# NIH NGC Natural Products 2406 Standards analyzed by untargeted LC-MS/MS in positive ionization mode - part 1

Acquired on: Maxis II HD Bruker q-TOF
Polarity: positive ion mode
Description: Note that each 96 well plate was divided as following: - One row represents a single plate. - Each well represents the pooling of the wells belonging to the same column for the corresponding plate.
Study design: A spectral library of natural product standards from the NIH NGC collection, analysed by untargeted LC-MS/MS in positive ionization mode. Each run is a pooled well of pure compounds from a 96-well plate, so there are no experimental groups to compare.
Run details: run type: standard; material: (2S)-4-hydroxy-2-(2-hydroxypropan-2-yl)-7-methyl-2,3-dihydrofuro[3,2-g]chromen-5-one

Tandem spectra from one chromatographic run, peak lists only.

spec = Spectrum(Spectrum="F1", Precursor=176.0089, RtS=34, msms={70.9800: 6, 76.9970: 14, 77.9943: 5, 86.0026: 90, 86.9767: 5, 86.9929: 6, 95.0078: 100, 96.0008: 19, 98.9855: 5, 102.9397: 5, 104.0143: 66, 107.0019: 9, 108.9863: 5, 116.0053: 57, 118.9949: 9, 119.9188: 6, 125.0103: 5, 137.0027: 8})

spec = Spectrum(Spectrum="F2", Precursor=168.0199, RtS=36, msms={79.0087: 24, 82.9798: 12, 92.1204: 8, 92.9848: 20, 99.0957: 14, 100.0005: 73, 101.9734: 10, 101.9974: 100, 103.0002: 17, 108.0165: 49, 109.0071: 15, 110.0052: 31, 112.0107: 11, 120.9782: 11, 133.9919: 6, 138.0174: 50, 139.0145: 10, 151.9823: 13})

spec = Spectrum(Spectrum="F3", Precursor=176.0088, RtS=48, msms={71.9695: 9, 76.9974: 10, 78.9781: 7, 85.9983: 19, 95.0080: 100, 95.0811: 5, 95.9994: 35, 104.0143: 49, 105.0186: 8, 106.9995: 5, 108.0110: 8, 109.9905: 5, 116.0059: 40, 118.0013: 5, 118.9914: 6, 125.0106: 12, 129.0045: 5, 146.0061: 21})

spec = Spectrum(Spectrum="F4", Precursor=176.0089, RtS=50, msms={76.9971: 6, 86.0049: 32, 86.9426: 5, 86.9939: 39, 94.9021: 7, 95.0077: 100, 96.0048: 4, 104.0145: 45, 106.9997: 11, 116.0044: 35, 116.9943: 6, 118.9461: 6, 125.0093: 7, 146.0088: 8, 152.9518: 7})

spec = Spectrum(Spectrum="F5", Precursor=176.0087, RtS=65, msms={76.9963: 19, 86.0038: 43, 94.9821: 5, 95.0097: 100, 97.9188: 6, 103.9916: 9, 104.0130: 26, 107.0013: 25, 108.9945: 10, 116.0063: 66, 117.0006: 9, 122.8357: 10, 145.9933: 9})

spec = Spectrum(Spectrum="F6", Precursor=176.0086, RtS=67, msms={76.9993: 13, 77.9866: 8, 86.0047: 38, 87.9997: 5, 95.0087: 100, 96.0075: 12, 97.0013: 4, 104.0146: 50, 105.0105: 4, 108.9994: 8, 116.0062: 49, 120.9618: 4, 137.0021: 5, 137.9974: 7, 146.0087: 7, 159.9710: 4, 170.1028: 5})

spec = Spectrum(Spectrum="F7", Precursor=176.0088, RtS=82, msms={72.9906: 5, 76.9992: 7, 86.0043: 27, 86.9948: 10, 87.9285: 5, 87.9925: 4, 95.0100: 100, 95.9955: 6, 102.9543: 9, 104.0152: 39, 107.0018: 13, 116.0056: 29, 119.9138: 4, 125.0122: 6})

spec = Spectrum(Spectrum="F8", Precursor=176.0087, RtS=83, msms={76.9980: 8, 77.9712: 5, 77.9883: 6, 86.0031: 35, 86.9956: 7, 87.9978: 5, 91.9802: 5, 95.0089: 100, 100.0774: 4, 104.0138: 37, 116.0056: 9, 125.0110: 7, 146.0041: 7})

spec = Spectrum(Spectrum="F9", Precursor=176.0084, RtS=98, msms={76.9966: 16, 77.9865: 9, 86.0021: 43, 86.9964: 11, 87.9979: 4, 95.0081: 100, 99.0082: 5, 104.0141: 18, 110.1371: 4, 116.0056: 21})

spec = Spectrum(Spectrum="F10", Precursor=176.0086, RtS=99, msms={76.9851: 11, 76.9972: 12, 79.0226: 13, 85.9897: 6, 86.0049: 42, 86.9935: 12, 87.9980: 10, 95.0088: 100, 96.0020: 13, 100.9708: 9, 102.9528: 10, 104.0146: 27, 106.9963: 13, 108.9975: 9, 109.9864: 12, 116.0056: 27, 125.0088: 16, 146.0098: 6})

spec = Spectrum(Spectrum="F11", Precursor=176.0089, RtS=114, msms={76.9967: 13, 77.9890: 8, 85.9983: 37, 86.9905: 12, 95.0088: 100, 95.9965: 4, 96.9955: 5, 104.0150: 36, 116.0056: 23, 125.0102: 5})

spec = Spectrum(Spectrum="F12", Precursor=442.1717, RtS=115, msms={116.0513: 8, 128.0485: 6, 146.0598: 100, 147.0629: 9, 148.0387: 17, 172.0382: 74, 173.0434: 4, 190.0504: 12})

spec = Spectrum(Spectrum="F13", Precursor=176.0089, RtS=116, msms={76.9970: 7, 77.9950: 4, 86.0024: 33, 86.9912: 4, 95.0092: 100, 104.0143: 35, 108.9957: 10, 116.0046: 21, 125.0111: 12, 146.0068: 4})

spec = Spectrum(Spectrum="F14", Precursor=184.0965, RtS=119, msms={71.9288: 5, 80.0163: 7, 84.0827: 15, 86.1009: 5, 91.9468: 3, 99.0067: 15, 115.9727: 8, 131.0632: 12, 134.9202: 26, 135.9202: 7, 138.0893: 23, 144.9122: 5, 144.9889: 9, 150.9494: 11, 166.0854: 5, 168.1026: 8, 168.9749: 8, 184.0993: 100})

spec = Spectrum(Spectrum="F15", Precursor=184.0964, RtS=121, msms={72.9361: 13, 99.0071: 26, 110.0233: 8, 110.0589: 5, 116.9095: 10, 123.9887: 6, 133.9411: 7, 134.9187: 14, 135.9277: 5, 138.0934: 34, 150.9485: 5, 151.9541: 3, 166.0868: 11, 184.0969: 100})

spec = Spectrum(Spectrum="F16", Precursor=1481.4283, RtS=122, msms={129.0549: 5, 287.0553: 100, 288.0590: 17, 449.1090: 12, 595.1683: 9})

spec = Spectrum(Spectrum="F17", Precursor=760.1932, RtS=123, msms={71.0501: 47, 85.0280: 41, 110.9728: 15, 129.0548: 46, 203.0235: 36, 219.0171: 17, 287.0541: 100, 288.0548: 24, 343.0166: 25, 361.0284: 62, 379.0358: 89, 399.0882: 16, 401.1202: 36, 617.1795: 34, 617.6732: 29, 633.1157: 73, 634.1265: 15, 760.2038: 33})

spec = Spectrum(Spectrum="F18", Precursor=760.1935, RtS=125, msms={85.0269: 49, 129.0567: 22, 203.0178: 13, 287.0558: 90, 288.0583: 13, 343.0165: 23, 347.0726: 15, 361.0265: 96, 379.0371: 100, 380.0367: 20, 401.1267: 15, 474.1549: 18, 505.0770: 13, 617.1760: 35, 617.6635: 16, 633.1161: 78, 634.1095: 15, 760.2027: 23})

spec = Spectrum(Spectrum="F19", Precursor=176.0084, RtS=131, msms={76.9947: 13, 86.0042: 62, 86.9669: 6, 95.0095: 100, 95.1125: 5, 95.9964: 8, 96.0109: 7, 102.9508: 14, 104.0154: 28, 106.9986: 12, 109.0237: 7, 110.9801: 8, 116.0047: 62, 116.9971: 6, 120.0026: 7, 125.0130: 5, 137.0018: 20, 146.0056: 11})

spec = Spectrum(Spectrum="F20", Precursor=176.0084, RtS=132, msms={76.9978: 15, 86.0025: 34, 86.9918: 8, 95.0087: 100, 96.0093: 6, 104.0128: 32, 116.0055: 47, 125.0135: 5, 146.0078: 7})

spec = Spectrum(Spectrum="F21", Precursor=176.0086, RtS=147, msms={76.9979: 9, 77.9896: 13, 86.0032: 70, 86.9960: 10, 95.0099: 100, 97.0045: 10, 99.0062: 7, 104.0135: 30, 105.0120: 4, 106.9977: 7, 107.9880: 4, 116.0053: 18, 118.0010: 10, 125.0089: 10, 127.0062: 4, 146.0057: 20})

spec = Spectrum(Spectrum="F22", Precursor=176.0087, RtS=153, msms={76.9986: 27, 77.9860: 25, 85.9771: 7, 86.0037: 98, 86.9943: 53, 95.0087: 100, 96.0063: 36, 97.0023: 7, 98.0269: 11, 103.9877: 10, 104.0137: 51, 116.0052: 55, 118.0011: 22, 118.9478: 6, 118.9913: 12, 125.0132: 15, 126.0023: 8, 136.9993: 16})

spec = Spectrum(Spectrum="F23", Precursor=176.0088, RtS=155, msms={76.9962: 6, 81.9928: 5, 85.9838: 4, 86.0032: 22, 86.9957: 7, 87.9727: 4, 95.0087: 100, 96.0007: 14, 104.0142: 24, 116.0054: 21, 125.0113: 5, 146.0081: 8})

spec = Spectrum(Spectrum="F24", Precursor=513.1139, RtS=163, msms={253.0114: 20, 253.0454: 39, 254.0489: 7, 268.0341: 24, 283.0578: 100, 284.0600: 15})

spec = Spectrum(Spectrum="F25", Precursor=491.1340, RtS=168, msms={216.0413: 91, 217.0427: 7, 231.0291: 100, 231.0645: 69, 232.0293: 10, 232.0684: 7, 246.0527: 48, 247.0559: 7, 261.0757: 84, 262.0770: 9, 491.1343: 69})

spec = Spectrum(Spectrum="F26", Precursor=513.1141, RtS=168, msms={227.1103: 1, 238.0238: 1, 253.0120: 14, 253.0455: 3, 254.0135: 4, 254.0428: 2, 255.2585: 1, 268.0358: 12, 269.0345: 2, 277.0915: 1, 278.1068: 1, 283.0570: 7, 336.1713: 1, 351.0851: 1, 380.1468: 1, 411.0836: 1, 484.8954: 1, 513.1156: 100})

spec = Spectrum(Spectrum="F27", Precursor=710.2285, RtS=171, msms={205.0500: 14, 259.0974: 9, 277.1075: 100, 278.1107: 15, 333.0674: 11, 351.0762: 23, 352.0809: 4, 369.0862: 15, 591.1567: 22, 592.1606: 6, 609.1658: 31, 610.1679: 11})

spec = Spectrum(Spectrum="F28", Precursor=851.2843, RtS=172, msms={277.1052: 14, 299.0899: 100, 300.0921: 15, 557.1653: 6, 575.1772: 11, 593.1846: 8})

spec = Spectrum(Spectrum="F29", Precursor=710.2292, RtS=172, msms={205.0497: 20, 217.0479: 6, 259.0955: 12, 277.1070: 100, 278.1109: 17, 333.0670: 14, 351.0768: 33, 369.0866: 19, 591.1560: 20, 592.1605: 5, 609.1658: 34, 610.1730: 9})

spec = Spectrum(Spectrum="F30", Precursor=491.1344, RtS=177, msms={216.0491: 8, 231.0296: 100, 231.0661: 7, 232.0315: 18, 239.1045: 4, 246.0150: 6, 246.0497: 38, 261.0733: 63, 262.0867: 9, 368.2085: 4, 491.1357: 5})
